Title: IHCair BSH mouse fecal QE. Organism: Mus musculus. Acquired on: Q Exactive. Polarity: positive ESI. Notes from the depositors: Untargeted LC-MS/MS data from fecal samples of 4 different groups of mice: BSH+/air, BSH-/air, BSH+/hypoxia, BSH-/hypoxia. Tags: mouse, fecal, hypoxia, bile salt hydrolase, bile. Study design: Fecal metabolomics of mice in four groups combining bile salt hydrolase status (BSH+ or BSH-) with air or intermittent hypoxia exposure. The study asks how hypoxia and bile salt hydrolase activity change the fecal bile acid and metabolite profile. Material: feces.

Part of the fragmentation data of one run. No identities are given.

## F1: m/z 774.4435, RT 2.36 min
774.4393: 1000
390.2020: 190
534.3269: 121
677.3791: 98
435.2594: 89
756.7229: 85
86.0965: 78
513.9178: 73
529.5789: 69
636.8292: 67
720.8363: 67
408.1394: 66
719.8501: 66
713.7170: 64
171.1269: 56
147.9457: 56

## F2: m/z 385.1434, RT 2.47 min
180.1021: 1000
303.1707: 313
124.0758: 130

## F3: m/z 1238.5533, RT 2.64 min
478.2630: 1000
335.2373: 674
460.2522: 604
531.3107: 476
514.2836: 430
496.2727: 187
208.0639: 126
317.2260: 103
353.2485: 100
611.2694: 96
126.0218: 96
253.1586: 70
594.2381: 39
378.1750: 36
227.1433: 34
335.1965: 32
235.1478: 31

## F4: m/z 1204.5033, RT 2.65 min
478.2628: 1000
335.2374: 836
460.2523: 612
514.2836: 396
531.3100: 220
208.0641: 187
126.0222: 184
496.2724: 179
317.2267: 148
353.2486: 144
253.1591: 107
227.1428: 72
378.1735: 61
235.1487: 52
209.1331: 45
460.3181: 36
352.1590: 34
594.2393: 33

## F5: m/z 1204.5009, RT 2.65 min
478.2633: 1000
335.2373: 767
460.2522: 659
514.2834: 354
531.3102: 253
496.2743: 208
126.0223: 160
317.2271: 150
353.2476: 141
208.0640: 135
253.1588: 96
235.1487: 70
227.1432: 56
378.1743: 51
594.2401: 36
209.1326: 33

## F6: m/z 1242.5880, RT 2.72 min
462.2679: 1000
337.2529: 352
480.2789: 236
498.2891: 159
319.2423: 128
126.0222: 103
533.3273: 63
227.1442: 61
516.2971: 60
209.1325: 57
208.0641: 45
227.1790: 32

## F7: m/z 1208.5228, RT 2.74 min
462.2678: 1000
337.2530: 426
480.2782: 260
319.2424: 178
498.2885: 170
126.0220: 161
209.1324: 92
227.1434: 85
208.0642: 52
516.3014: 49
213.1645: 39
533.3278: 34

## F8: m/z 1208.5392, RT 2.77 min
462.2676: 1000
337.2528: 391
480.2783: 241
319.2423: 202
498.2887: 172
126.0220: 141
209.1328: 98
227.1432: 98
516.3012: 56
208.0641: 48
213.1649: 43
227.1776: 40
533.3259: 34

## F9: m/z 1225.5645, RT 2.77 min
462.2679: 1000
337.2527: 410
480.2770: 244
319.2418: 177
498.2890: 165
126.0221: 128
227.1433: 75
208.0644: 74
209.1330: 70
516.2983: 69
533.3283: 56
199.1485: 43
463.2682: 39
213.1635: 38
227.1799: 32

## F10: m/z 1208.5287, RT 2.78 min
462.2678: 1000
337.2531: 409
480.2776: 253
319.2427: 168
498.2895: 165
126.0221: 150
227.1432: 84
209.1328: 82
208.0634: 58
516.3019: 54
227.1798: 43
213.1641: 31

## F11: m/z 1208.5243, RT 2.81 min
462.2676: 1000
337.2530: 370
480.2781: 301
498.2895: 197
319.2420: 195
126.0223: 136
227.1432: 91
209.1326: 83
516.3013: 62
208.0642: 52
533.3269: 49
159.1171: 39
213.1638: 38
171.1170: 34

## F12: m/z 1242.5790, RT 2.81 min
462.2678: 1000
337.2528: 435
480.2783: 374
498.2882: 188
319.2431: 180
126.0222: 104
533.3264: 78
209.1331: 75
208.0645: 59
227.1438: 57
516.2999: 43
613.2827: 37
213.1634: 31

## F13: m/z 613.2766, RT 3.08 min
462.2682: 1000
337.2531: 443
480.2783: 396
126.0222: 280
498.2896: 235
319.2429: 226
209.1329: 125
227.1443: 124
481.2821: 99
516.3011: 81
208.0646: 68
227.1796: 49
199.1480: 44
213.1640: 42
159.1168: 40
225.1645: 32

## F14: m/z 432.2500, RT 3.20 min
432.2475: 1000
335.1945: 389
236.1259: 189
289.1891: 146
218.1155: 18
287.2016: 17
241.1945: 16
138.0528: 14
269.1903: 12
173.1321: 12
289.1586: 12

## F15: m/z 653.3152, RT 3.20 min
520.3094: 1000
502.2991: 380
126.0222: 197
250.1108: 156
395.2951: 131
377.2841: 127
556.3325: 119
279.2105: 106
538.3188: 67
97.1014: 50
251.1799: 39
145.1019: 37
573.3575: 35
269.1910: 34

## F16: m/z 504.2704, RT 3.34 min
148.0040: 1000
486.2653: 637
353.2477: 279
371.2578: 241
504.2740: 165
389.2692: 136
307.2419: 88
335.2374: 83
407.2797: 81
361.2503: 50
271.1680: 31
243.1383: 31

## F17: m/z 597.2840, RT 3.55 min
464.2836: 1000
126.0221: 200
482.2938: 143
339.2684: 126
500.2207: 80
201.1639: 78
208.0643: 72
161.1328: 61
215.1796: 58
175.1486: 51
321.2589: 47
149.1329: 40
189.1642: 33
357.1619: 32
135.1168: 32
314.1427: 30

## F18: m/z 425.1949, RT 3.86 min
425.1946: 1000
354.2516: 144
372.2620: 132
336.2418: 28
318.2307: 20
157.1013: 18
390.2731: 18
312.7452: 14
116.0695: 13
337.1485: 12

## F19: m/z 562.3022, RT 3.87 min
429.3007: 1000
482.3483: 620
428.2986: 221
411.2896: 149
75.0267: 141
383.2961: 89
337.2532: 78
365.2842: 75
446.3089: 55
319.2427: 43
92.0531: 39
243.1739: 35
209.1340: 32
159.1167: 30

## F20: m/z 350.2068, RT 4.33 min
113.0598: 1000
114.0632: 442
115.0644: 286

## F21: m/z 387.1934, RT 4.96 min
331.1307: 1000
175.0156: 646
387.1934: 186
275.0681: 148
83.0494: 131
231.0784: 100
101.0599: 54
227.0472: 38

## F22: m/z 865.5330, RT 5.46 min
80.9481: 1000
473.2412: 980
437.2643: 467
415.2816: 30

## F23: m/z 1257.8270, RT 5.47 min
473.2415: 1000
80.9482: 478
437.2650: 288

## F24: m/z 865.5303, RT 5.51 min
473.2415: 1000
80.9482: 816
437.2648: 460

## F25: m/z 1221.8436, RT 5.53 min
437.2641: 1000
435.2490: 174
436.2526: 157
829.5562: 88
438.2681: 54

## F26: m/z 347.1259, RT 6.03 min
347.1260: 1000
80.9482: 260
90.9768: 209
220.9361: 73
158.9637: 65
278.8917: 59
154.9141: 46
111.9715: 45
85.0040: 43
136.1056: 42

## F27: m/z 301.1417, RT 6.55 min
301.1415: 1000
165.9784: 474
164.9207: 85
166.8735: 46
109.1010: 44
186.8913: 41

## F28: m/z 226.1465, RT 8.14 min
226.1463: 1000
211.1233: 928
161.9700: 150
114.9565: 107
117.9799: 97
143.9591: 88
183.0917: 59
115.9641: 49
184.0967: 47
116.9720: 46
167.0690: 37
185.0821: 28
